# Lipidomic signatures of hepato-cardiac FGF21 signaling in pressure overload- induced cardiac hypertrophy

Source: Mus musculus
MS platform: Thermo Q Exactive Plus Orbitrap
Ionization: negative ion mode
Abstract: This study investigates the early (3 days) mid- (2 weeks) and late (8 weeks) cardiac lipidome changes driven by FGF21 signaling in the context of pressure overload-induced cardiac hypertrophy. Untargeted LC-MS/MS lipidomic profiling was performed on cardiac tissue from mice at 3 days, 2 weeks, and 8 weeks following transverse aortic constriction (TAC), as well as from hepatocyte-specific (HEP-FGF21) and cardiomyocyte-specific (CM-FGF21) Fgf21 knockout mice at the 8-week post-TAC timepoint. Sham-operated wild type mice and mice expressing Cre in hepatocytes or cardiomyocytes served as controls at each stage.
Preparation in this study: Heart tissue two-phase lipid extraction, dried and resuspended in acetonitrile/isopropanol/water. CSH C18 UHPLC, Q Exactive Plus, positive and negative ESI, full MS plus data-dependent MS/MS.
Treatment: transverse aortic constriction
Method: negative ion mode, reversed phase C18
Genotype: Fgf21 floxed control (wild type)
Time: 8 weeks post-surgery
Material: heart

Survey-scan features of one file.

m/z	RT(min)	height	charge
742.6327	18.80	2.2e5	1
659.3433	18.80	8.7e4	-
581.5271	18.80	8.5e4	-
515.0522	18.80	5.9e4	-
297.1467	18.82	2.9e5	-
353.2010	18.82	2.4e5	-
396.1467	18.82	2.0e5	-
367.2318	18.82	8.5e4	-
473.2831	18.82	7.5e4	-
242.1761	18.83	7.3e4	-
726.6454	18.83	6.3e4	-
353.2162	18.84	1.2e5	-
159.0844	18.84	1.1e5	-
764.6077	18.84	1.0e5	-
214.0980	18.84	7.7e4	-
1011.7819	18.84	7.5e4	-
293.1798	18.85	2.8e5	-
1025.7978	18.85	5.9e4	-
649.0328	18.85	5.9e4	-
312.1676	18.86	1.2e5	-
1027.8677	18.86	8.0e4	-
593.0439	18.86	7.9e4	-
221.0927	18.86	6.4e4	-
207.0114	18.87	2.1e5	-
609.5582	18.87	1.0e5	1
183.0080	18.87	7.0e4	-
729.6163	18.88	3.5e5	1
337.2063	18.88	1.4e5	-
577.0322	18.88	7.8e4	-
481.0132	18.88	7.2e4	-
175.0503	18.89	6.4e4	-
210.8479	18.90	2.0e5	-
193.0974	18.90	6.7e4	-
541.0509	18.90	6.3e4	-
639.0293	18.90	5.9e4	-
230.9882	18.91	6.3e4	-
431.0165	18.93	9.1e4	-
569.0451	18.93	6.4e4	-
315.0279	18.93	6.3e4	-
545.0258	18.94	7.3e4	-
